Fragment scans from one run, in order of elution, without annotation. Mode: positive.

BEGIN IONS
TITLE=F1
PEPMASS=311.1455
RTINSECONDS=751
86.941 36
97.067 38
101.057 38
121.060 30
123.040 44
185.061 43
193.087 37
213.064 44
215.067 46
225.129 30
242.903 29
250.894 29
257.078 31
309.130 100
END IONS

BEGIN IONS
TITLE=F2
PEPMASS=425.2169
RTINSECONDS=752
193.081 14
209.074 14
235.130 10
237.114 17
251.082 13
251.122 10
295.154 37
311.099 11
344.166 9
365.230 11
407.214 12
423.199 26
423.227 22
425.211 100
END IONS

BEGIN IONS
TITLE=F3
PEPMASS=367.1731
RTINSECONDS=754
123.047 24
139.042 16
164.153 17
193.083 24
223.090 16
237.112 28
238.113 22
285.107 17
287.124 17
293.136 30
309.128 27
365.154 63
365.193 91
367.172 100
END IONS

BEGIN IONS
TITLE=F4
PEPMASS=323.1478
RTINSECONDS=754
165.068 16
183.079 15
239.069 21
241.051 21
281.077 95
282.087 19
285.116 30
297.115 26
299.093 24
321.090 17
321.132 17
321.163 22
321.204 22
323.149 100
END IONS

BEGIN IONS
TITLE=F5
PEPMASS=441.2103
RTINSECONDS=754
95.089 25
123.041 46
138.064 22
209.074 31
221.118 22
237.111 38
251.128 61
269.075 20
311.178 21
351.210 21
439.198 37
439.214 37
439.252 22
441.211 100
END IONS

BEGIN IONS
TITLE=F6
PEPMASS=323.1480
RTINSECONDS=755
183.081 28
185.058 20
225.054 25
237.112 22
239.069 39
241.046 44
255.062 54
260.942 21
281.077 72
285.118 28
297.110 35
311.132 48
321.169 24
323.148 100
END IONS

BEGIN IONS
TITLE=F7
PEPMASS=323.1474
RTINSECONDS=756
185.057 33
197.065 28
213.059 29
228.896 30
233.903 33
239.070 46
241.046 74
263.207 27
281.079 100
282.083 41
285.115 34
297.109 37
321.164 32
323.148 97
END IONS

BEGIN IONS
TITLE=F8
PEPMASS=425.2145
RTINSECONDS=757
97.066 18
191.184 25
197.078 26
223.094 30
237.111 55
242.277 20
244.218 18
284.814 19
295.108 21
297.098 20
349.154 18
363.166 18
423.222 100
423.308 18
END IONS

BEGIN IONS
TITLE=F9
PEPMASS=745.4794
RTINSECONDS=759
99.082 10
137.056 11
148.999 56
170.981 12
401.228 9
597.491 11
599.508 15
619.461 26
621.487 12
742.385 9
743.373 12
743.466 39
743.545 8
745.481 100
END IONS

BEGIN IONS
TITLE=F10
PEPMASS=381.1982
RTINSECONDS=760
98.986 12
123.042 29
137.055 15
139.036 16
179.102 17
215.031 28
223.096 19
237.118 18
257.083 14
271.094 21
291.158 22
313.144 100
314.148 29
381.193 54
END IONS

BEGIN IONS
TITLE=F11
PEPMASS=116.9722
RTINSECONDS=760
92.946 100
105.953 43
116.974 79
END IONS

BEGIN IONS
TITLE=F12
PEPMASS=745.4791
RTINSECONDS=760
95.085 9
123.042 12
148.999 35
163.071 8
209.083 10
323.193 7
465.233 10
597.474 9
599.492 10
619.464 12
621.493 7
743.372 7
743.465 31
745.480 100
END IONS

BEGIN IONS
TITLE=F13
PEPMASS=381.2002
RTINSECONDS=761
123.043 11
184.892 10
209.083 7
227.069 9
243.098 8
246.084 8
257.082 11
271.100 13
283.098 15
313.144 100
314.151 22
319.121 11
379.175 12
379.227 7
END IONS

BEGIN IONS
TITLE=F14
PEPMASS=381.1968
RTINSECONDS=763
123.040 37
124.086 17
195.100 17
197.113 13
223.094 26
251.098 14
257.082 40
259.097 14
271.100 25
307.119 25
313.145 100
314.145 14
379.170 15
379.214 23
END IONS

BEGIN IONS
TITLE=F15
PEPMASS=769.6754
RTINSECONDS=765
164.985 22
179.003 33
180.001 9
180.986 5
181.977 5
194.995 13
196.974 5
197.009 18
210.992 8
213.008 19
215.987 5
228.998 10
767.466 22
769.680 100
END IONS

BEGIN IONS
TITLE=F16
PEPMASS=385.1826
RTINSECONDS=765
123.042 49
137.059 71
145.022 17
155.067 20
168.830 20
169.052 27
171.067 20
253.107 17
255.123 37
258.084 26
299.117 17
315.155 18
383.171 48
385.182 100
END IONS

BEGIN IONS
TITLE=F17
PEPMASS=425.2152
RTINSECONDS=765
123.043 30
169.051 13
181.086 22
193.081 17
205.085 14
235.101 14
237.111 18
239.133 17
263.098 14
295.148 30
313.161 14
365.239 13
423.205 50
425.219 100
END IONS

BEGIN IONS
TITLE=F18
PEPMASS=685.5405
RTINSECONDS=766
123.040 10
167.926 10
179.145 46
194.090 10
251.197 10
255.122 10
289.215 10
310.305 10
331.262 84
332.254 11
430.083 12
682.637 11
683.336 17
685.534 100
END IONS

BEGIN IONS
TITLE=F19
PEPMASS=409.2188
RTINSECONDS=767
90.975 27
209.076 17
223.096 17
279.150 19
291.159 15
299.240 14
328.099 19
334.199 16
347.173 14
349.161 31
407.200 46
407.233 25
407.275 17
409.218 100
END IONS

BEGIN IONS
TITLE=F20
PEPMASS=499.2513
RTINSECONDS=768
123.042 39
197.079 38
209.116 25
237.114 45
253.104 35
309.178 21
311.143 25
326.178 24
327.785 22
382.205 21
452.277 21
457.004 24
497.238 100
497.278 48
END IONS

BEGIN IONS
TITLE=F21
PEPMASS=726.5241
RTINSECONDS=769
81.069 25
135.115 19
148.997 17
441.235 16
597.486 92
598.491 62
599.504 93
600.509 40
601.517 23
685.442 30
686.432 18
707.523 29
723.488 100
724.498 36
END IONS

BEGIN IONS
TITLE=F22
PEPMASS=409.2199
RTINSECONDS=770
123.044 14
137.057 19
180.113 16
227.061 19
233.141 14
237.109 14
240.127 14
277.181 20
280.099 15
295.156 21
347.138 19
407.167 18
407.207 48
409.214 100
END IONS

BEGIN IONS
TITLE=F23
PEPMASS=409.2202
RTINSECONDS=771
82.949 20
123.040 57
181.080 25
192.115 20
195.099 25
209.078 17
223.096 26
235.128 26
289.145 18
323.069 17
349.199 26
407.206 100
407.249 27
409.226 89
END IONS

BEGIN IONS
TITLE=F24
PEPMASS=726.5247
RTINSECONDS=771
95.087 29
148.998 100
311.186 25
597.491 90
598.498 39
599.504 79
600.510 34
601.520 33
685.440 47
685.478 30
686.435 27
723.495 91
724.488 29
726.529 43
END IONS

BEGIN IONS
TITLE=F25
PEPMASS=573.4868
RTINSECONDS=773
123.043 77
177.993 47
179.071 76
195.098 83
197.079 62
207.097 55
233.043 53
313.159 49
349.148 100
373.292 46
515.246 46
570.259 47
571.298 47
573.493 100
END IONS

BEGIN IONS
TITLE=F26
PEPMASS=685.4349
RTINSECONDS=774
111.082 19
128.042 16
181.087 27
191.072 16
228.120 17
237.111 25
311.141 19
323.146 30
331.262 21
627.497 18
683.314 23
683.479 27
683.601 17
685.434 100
END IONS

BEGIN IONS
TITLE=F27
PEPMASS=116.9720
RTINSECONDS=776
75.918 76
76.932 63
102.946 100
END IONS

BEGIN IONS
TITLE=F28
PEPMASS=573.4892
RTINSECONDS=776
107.044 15
179.065 15
197.076 17
243.068 20
259.102 24
283.057 15
350.166 15
385.184 16
456.270 15
531.159 19
561.498 15
571.282 35
571.512 15
573.487 100
END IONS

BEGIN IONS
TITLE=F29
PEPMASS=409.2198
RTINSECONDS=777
121.030 22
159.114 22
179.069 32
179.110 29
183.070 19
195.099 25
207.065 19
223.101 38
277.141 31
339.139 22
352.180 23
368.394 20
407.210 40
409.218 100
END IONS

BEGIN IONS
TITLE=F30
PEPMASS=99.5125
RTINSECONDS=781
78.999 16
79.999 24
83.994 13
88.004 97
97.009 100
97.944 5
98.002 25
END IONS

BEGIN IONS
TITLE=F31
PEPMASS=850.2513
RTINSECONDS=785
149.045 36
223.063 45
225.044 51
281.047 45
285.013 41
299.062 43
300.060 29
355.073 100
356.071 58
359.025 45
371.102 80
373.102 43
445.123 61
446.131 31
END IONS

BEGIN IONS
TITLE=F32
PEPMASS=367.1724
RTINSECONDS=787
123.041 37
137.061 20
151.073 18
177.090 18
179.069 37
193.083 17
223.092 23
235.132 20
237.101 35
266.955 17
309.171 23
365.190 37
365.231 32
367.171 100
END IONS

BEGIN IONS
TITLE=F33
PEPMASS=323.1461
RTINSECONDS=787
161.890 10
179.066 11
181.080 10
241.049 12
255.067 12
265.102 14
271.098 27
281.081 59
285.112 10
297.109 18
311.122 11
321.158 21
321.203 15
323.147 100
END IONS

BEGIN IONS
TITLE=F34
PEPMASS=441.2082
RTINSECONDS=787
121.060 22
137.059 22
174.989 19
181.076 20
193.082 26
195.107 29
237.104 31
251.126 54
253.110 20
309.164 21
311.144 42
439.193 96
439.238 69
441.211 100
END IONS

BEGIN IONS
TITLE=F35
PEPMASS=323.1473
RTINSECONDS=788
123.040 22
181.089 18
183.083 20
209.081 15
211.075 22
239.073 31
241.047 22
255.064 22
267.122 18
271.102 22
281.078 17
299.096 17
321.205 29
323.147 100
END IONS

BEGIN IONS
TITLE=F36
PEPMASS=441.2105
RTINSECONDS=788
123.040 33
125.088 15
153.124 16
235.129 24
237.116 67
247.093 16
251.084 23
251.126 49
309.166 18
311.145 28
438.216 16
439.203 56
439.270 17
441.209 100
END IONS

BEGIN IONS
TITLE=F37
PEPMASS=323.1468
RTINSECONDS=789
155.083 15
159.079 14
211.076 16
213.053 23
239.085 19
241.051 20
241.089 15
261.897 29
269.111 14
281.081 100
282.083 20
297.110 26
299.091 19
321.164 30
END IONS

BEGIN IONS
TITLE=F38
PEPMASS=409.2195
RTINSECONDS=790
123.041 30
125.021 18
141.016 19
163.076 18
177.090 18
180.109 17
195.101 18
237.104 38
279.158 20
295.156 17
328.211 20
349.226 19
407.198 74
409.216 100
END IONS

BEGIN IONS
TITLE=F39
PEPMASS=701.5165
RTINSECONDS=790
93.071 11
163.153 13
183.034 19
421.263 9
427.290 10
573.486 63
574.479 22
574.538 10
575.502 100
576.513 38
578.510 11
683.522 20
699.516 11
699.643 10
END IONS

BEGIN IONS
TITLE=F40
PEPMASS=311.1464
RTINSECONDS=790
79.054 14
83.082 11
123.041 20
181.085 26
183.059 20
197.084 15
204.977 11
237.105 31
245.075 22
251.090 14
251.173 13
257.089 21
309.133 68
311.144 100
END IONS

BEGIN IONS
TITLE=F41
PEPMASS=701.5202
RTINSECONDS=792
95.088 16
123.042 15
137.059 16
155.008 17
183.040 14
193.087 15
341.150 13
573.488 92
574.495 34
575.499 100
576.510 25
577.508 16
683.523 26
701.529 57
END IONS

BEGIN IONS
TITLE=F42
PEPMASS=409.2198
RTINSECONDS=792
121.031 22
123.042 24
177.096 17
179.108 24
195.102 22
209.110 23
223.090 17
259.080 18
279.158 18
323.152 16
335.194 18
347.894 26
407.209 72
409.215 100
END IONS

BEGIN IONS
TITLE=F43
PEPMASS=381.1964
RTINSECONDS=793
121.060 28
124.045 15
137.053 12
197.075 20
207.092 12
209.076 14
237.111 18
257.081 27
258.080 13
271.100 17
313.142 100
335.197 12
379.177 25
379.214 25
END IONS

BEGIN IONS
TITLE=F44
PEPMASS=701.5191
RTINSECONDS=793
95.084 26
149.133 12
224.103 13
313.281 10
421.271 9
573.490 50
574.485 12
575.504 100
576.501 55
577.526 15
683.514 11
684.525 9
698.479 19
699.507 10
END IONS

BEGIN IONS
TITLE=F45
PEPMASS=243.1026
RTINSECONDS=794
97.068 9
115.964 9
131.049 24
173.056 11
175.038 10
188.077 14
189.056 87
199.043 17
200.046 20
201.057 15
226.188 12
227.066 15
230.877 12
243.104 100
END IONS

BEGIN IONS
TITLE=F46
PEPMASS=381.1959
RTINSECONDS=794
121.066 26
123.046 26
153.095 16
163.077 36
209.079 28
257.078 17
258.081 20
297.163 17
311.151 19
313.140 100
315.145 19
373.751 16
379.215 40
379.251 22
END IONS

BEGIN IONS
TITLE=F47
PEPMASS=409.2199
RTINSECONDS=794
123.042 38
137.058 14
157.087 14
181.079 16
195.065 14
198.049 15
209.077 27
249.111 25
249.151 18
325.247 15
350.222 14
407.206 69
407.244 47
409.225 100
END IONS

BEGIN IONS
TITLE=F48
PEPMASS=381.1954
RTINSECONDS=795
123.042 26
137.060 30
209.078 41
223.094 25
243.102 13
257.080 18
307.156 12
313.144 100
314.148 36
321.168 18
379.140 12
379.216 14
379.236 14
381.193 80
END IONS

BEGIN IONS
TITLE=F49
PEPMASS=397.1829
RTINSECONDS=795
123.041 21
157.087 15
179.075 15
179.112 11
181.084 14
193.085 21
231.134 13
251.089 22
301.191 12
309.164 12
336.323 12
373.198 15
395.207 34
397.188 100
END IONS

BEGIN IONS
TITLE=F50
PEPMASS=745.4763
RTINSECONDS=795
123.037 16
141.056 12
148.996 44
163.074 11
170.981 13
323.154 13
465.239 15
489.233 21
601.518 19
621.488 13
743.374 23
743.464 50
743.618 22
745.478 100
END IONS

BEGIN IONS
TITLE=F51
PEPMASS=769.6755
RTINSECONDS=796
164.987 23
179.000 43
180.002 9
180.979 8
180.998 9
194.998 32
197.012 31
210.990 11
213.006 27
281.108 9
435.278 14
643.529 10
767.458 12
769.674 100
END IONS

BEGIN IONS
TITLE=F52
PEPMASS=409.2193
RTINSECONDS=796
93.071 11
123.040 17
165.091 17
179.069 19
193.082 15
293.095 19
297.151 13
335.188 11
349.167 15
349.204 14
364.259 14
407.202 66
407.324 17
409.217 100
END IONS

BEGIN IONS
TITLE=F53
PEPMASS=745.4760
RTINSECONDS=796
124.934 9
138.067 9
148.999 25
167.011 9
170.978 14
209.080 14
301.211 16
325.205 12
443.252 10
465.239 9
469.205 9
743.456 18
743.635 16
745.480 100
END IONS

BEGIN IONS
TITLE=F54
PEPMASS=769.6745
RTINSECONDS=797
153.056 7
164.985 7
179.002 49
180.002 11
180.978 18
194.997 23
197.008 22
198.011 15
210.994 13
213.001 8
214.985 11
229.002 18
435.278 7
769.671 100
END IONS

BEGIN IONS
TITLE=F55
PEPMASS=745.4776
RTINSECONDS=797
137.058 22
159.044 13
170.979 36
202.051 12
271.118 11
275.129 10
295.150 12
366.140 11
443.256 18
487.225 14
490.231 10
558.490 11
743.477 23
745.479 100
END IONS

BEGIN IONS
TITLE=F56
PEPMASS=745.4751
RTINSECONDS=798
148.997 19
167.111 9
195.060 14
197.119 10
211.009 13
305.121 11
385.165 11
399.195 9
465.246 11
487.217 10
601.516 19
743.457 58
743.624 17
745.471 100
END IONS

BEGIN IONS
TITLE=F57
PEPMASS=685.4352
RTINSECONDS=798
85.030 21
183.068 23
197.076 27
226.111 19
255.117 21
295.146 27
322.136 20
353.186 20
369.126 20
381.195 21
682.313 35
683.488 23
683.528 22
685.436 100
END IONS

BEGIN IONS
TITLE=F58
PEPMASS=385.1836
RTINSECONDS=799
121.063 9
122.032 11
123.043 11
124.045 13
137.059 27
165.050 11
183.066 11
197.075 10
237.125 12
255.112 21
314.151 10
383.164 41
383.275 15
385.185 100
END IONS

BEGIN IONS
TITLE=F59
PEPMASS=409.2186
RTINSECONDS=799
81.034 13
137.058 22
183.068 14
195.098 14
223.094 19
233.943 14
235.131 20
239.093 16
255.120 20
263.164 14
277.142 15
407.200 72
407.260 15
409.221 100
END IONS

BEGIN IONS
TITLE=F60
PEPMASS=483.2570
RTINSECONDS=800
83.086 19
121.061 25
163.073 23
181.080 47
195.101 20
209.081 37
235.130 18
253.103 22
293.133 22
295.149 29
452.349 20
481.242 100
481.294 33
483.258 81
END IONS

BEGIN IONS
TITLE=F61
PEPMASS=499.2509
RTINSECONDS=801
121.060 17
139.072 17
164.081 19
177.090 26
181.083 34
235.134 22
237.111 25
307.150 18
369.191 19
409.218 19
496.255 35
497.235 99
497.270 71
499.254 100
END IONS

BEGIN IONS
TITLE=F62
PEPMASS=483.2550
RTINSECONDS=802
123.044 25
209.083 28
235.095 33
237.108 25
239.092 20
255.120 23
267.119 29
296.163 30
297.133 22
345.259 20
425.188 21
440.313 29
481.249 100
483.252 95
END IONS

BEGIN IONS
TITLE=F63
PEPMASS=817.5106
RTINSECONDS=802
181.079 16
237.105 16
239.122 15
267.093 15
313.274 17
356.085 16
369.192 14
519.270 15
591.499 47
745.486 19
813.743 14
814.627 14
815.528 14
817.511 100
END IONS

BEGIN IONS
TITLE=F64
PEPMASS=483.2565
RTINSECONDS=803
123.044 52
123.110 25
137.059 25
197.075 36
209.082 29
223.099 32
237.111 34
252.074 34
255.119 27
335.179 30
353.192 25
481.237 58
481.276 81
483.250 100
END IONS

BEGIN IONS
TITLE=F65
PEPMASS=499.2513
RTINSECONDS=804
123.043 27
177.092 34
183.066 15
191.102 18
237.110 15
253.111 30
253.149 14
267.119 28
281.138 26
416.806 16
496.255 14
497.239 50
497.279 47
499.250 100
END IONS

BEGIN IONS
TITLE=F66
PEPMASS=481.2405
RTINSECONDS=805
123.041 25
137.057 37
138.064 38
153.056 20
155.996 21
179.075 50
181.083 46
195.099 38
251.067 22
251.126 53
479.207 28
479.257 56
479.306 23
481.244 100
END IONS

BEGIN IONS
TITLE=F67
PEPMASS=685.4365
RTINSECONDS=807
195.094 17
197.075 14
197.155 12
199.029 10
253.105 12
255.122 13
304.147 10
323.152 16
361.215 10
367.179 13
627.542 12
683.320 13
683.561 10
685.440 100
END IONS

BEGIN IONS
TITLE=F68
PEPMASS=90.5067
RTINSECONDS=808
78.998 100
79.995 45
88.003 99
END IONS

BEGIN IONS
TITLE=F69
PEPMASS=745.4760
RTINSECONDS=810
148.999 33
170.984 11
237.119 9
255.116 12
443.251 11
465.235 14
467.251 14
489.232 19
533.196 9
599.497 12
617.477 13
743.471 48
743.692 14
745.471 100
END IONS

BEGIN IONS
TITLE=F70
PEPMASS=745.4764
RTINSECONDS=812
97.100 14
121.102 12
148.998 31
437.202 9
441.215 9
467.267 11
601.511 12
617.455 17
741.568 10
742.381 14
743.384 9
743.463 48
743.550 14
745.474 100
END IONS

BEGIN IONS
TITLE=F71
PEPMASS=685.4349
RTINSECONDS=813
80.029 18
123.037 20
169.042 18
181.083 12
253.107 12
369.169 14
425.040 11
581.281 12
683.347 23
683.385 22
683.539 14
683.576 13
683.858 13
685.429 100
END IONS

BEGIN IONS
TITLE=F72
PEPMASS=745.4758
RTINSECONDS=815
123.040 10
148.995 35
315.294 9
329.154 10
341.155 10
425.206 10
467.260 11
617.451 12
623.508 16
741.640 12
743.378 11
743.457 71
743.609 12
745.472 100
END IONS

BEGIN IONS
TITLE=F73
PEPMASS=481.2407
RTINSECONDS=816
81.068 33
137.058 32
193.087 46
237.108 24
249.113 26
251.068 29
251.132 35
293.167 19
320.228 17
325.133 18
353.201 23
478.208 19
479.256 74
481.245 100
END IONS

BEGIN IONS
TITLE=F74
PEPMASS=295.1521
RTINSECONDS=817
81.070 10
105.034 7
123.045 19
178.096 8
195.101 12
208.104 8
221.122 7
226.945 6
235.129 11
237.111 22
238.115 11
265.105 7
293.140 34
295.154 100
END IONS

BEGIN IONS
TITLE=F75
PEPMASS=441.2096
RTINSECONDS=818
123.040 46
137.061 28
163.072 17
179.109 18
181.083 34
209.097 18
233.113 20
237.107 18
253.113 16
281.141 18
311.142 33
439.205 30
439.231 68
441.206 100
END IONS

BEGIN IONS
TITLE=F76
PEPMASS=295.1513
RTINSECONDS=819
123.039 7
153.087 8
177.090 10
179.065 11
181.089 8
195.096 9
207.105 6
221.110 10
235.131 16
237.113 24
238.118 7
293.129 9
293.176 17
295.155 100
END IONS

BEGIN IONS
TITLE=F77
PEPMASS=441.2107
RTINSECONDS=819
121.067 20
123.045 14
221.112 20
223.101 19
237.106 14
251.143 12
271.115 13
311.154 22
325.090 12
367.174 13
369.193 15
439.182 25
439.233 37
441.209 100
END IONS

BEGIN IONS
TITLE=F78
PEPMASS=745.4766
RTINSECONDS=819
93.073 9
148.997 32
170.979 9
187.156 8
255.119 11
443.226 12
489.216 10
507.243 9
617.445 8
660.590 9
743.391 15
743.463 33
743.599 9
745.477 100
END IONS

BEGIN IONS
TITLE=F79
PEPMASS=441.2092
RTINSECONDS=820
80.948 20
123.040 45
177.090 27
179.068 31
183.061 22
191.104 24
193.091 23
211.095 19
235.133 37
237.108 17
311.145 22
379.211 21
439.227 90
441.210 100
END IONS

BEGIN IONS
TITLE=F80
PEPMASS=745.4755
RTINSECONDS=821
121.101 9
148.996 40
165.053 10
170.982 11
211.012 11
302.226 8
465.230 11
467.251 19
489.232 13
617.459 10
742.431 9
743.378 10
743.465 66
745.473 100
END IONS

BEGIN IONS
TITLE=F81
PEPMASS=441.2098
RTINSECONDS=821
123.041 79
137.058 27
163.113 11
181.081 24
211.092 15
237.116 15
251.124 19
309.136 21
311.139 12
367.168 15
379.204 16
403.190 11
439.226 74
441.210 100
END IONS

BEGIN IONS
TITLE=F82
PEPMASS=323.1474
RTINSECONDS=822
207.111 8
217.046 12
221.078 10
235.137 9
239.069 11
255.064 12
261.898 10
266.108 10
267.070 9
281.080 49
305.216 8
321.129 27
321.170 11
323.146 100
END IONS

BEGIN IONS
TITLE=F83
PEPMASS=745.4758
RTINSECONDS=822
93.069 12
148.999 41
170.981 18
211.096 12
237.113 20
301.209 15
385.187 11
393.219 12
489.253 12
618.469 12
742.636 14
743.380 15
743.464 64
745.477 100
END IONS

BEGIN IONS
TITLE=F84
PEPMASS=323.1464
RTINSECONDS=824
123.041 22
200.043 10
211.072 11
239.067 12
261.898 11
265.104 14
267.124 14
271.105 15
281.079 55
282.085 22
297.111 23
321.161 11
321.210 16
323.147 100
END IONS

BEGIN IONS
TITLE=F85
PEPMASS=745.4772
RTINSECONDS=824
95.084 12
123.112 14
148.998 54
170.982 12
237.107 24
301.212 11
465.241 21
489.227 14
617.455 17
641.499 12
742.719 10
743.466 69
743.607 13
745.473 100
END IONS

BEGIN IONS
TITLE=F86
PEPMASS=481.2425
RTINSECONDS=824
123.042 37
179.104 40
193.086 42
197.082 33
221.150 21
237.108 41
251.067 35
252.072 21
293.174 24
307.129 25
479.186 29
479.229 67
479.365 45
481.239 100
END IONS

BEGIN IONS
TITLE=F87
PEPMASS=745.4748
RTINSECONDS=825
148.999 32
223.093 11
251.118 8
329.155 9
445.262 9
467.253 21
484.252 10
601.523 15
602.519 8
617.459 9
618.459 15
623.497 9
743.468 77
745.476 100
END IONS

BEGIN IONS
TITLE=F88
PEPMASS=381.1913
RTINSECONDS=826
91.056 17
123.042 52
197.074 17
203.034 30
209.081 24
223.095 20
233.114 32
237.110 37
253.141 22
257.080 20
311.140 19
313.145 100
379.179 24
379.206 50
END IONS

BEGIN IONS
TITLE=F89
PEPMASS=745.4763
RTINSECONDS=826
81.071 14
123.041 11
124.936 13
137.055 14
148.998 22
295.150 10
325.206 12
465.237 23
489.240 14
617.448 21
685.345 10
743.369 20
743.451 54
745.477 100
END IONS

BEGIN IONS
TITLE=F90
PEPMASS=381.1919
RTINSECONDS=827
123.041 13
137.056 34
193.086 30
197.077 23
221.111 16
223.095 27
271.098 26
277.150 14
313.143 100
314.160 15
379.169 40
379.220 30
379.271 13
381.194 88
END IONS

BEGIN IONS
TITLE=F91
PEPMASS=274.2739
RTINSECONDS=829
88.074 5
118.964 9
172.071 8
197.046 7
202.085 12
205.043 6
206.898 5
226.085 7
228.225 12
230.029 8
231.260 8
255.252 8
271.874 10
274.277 100
END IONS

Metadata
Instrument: maXis 4G
This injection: run type: blank; method: maXis 4G LC-MS
Data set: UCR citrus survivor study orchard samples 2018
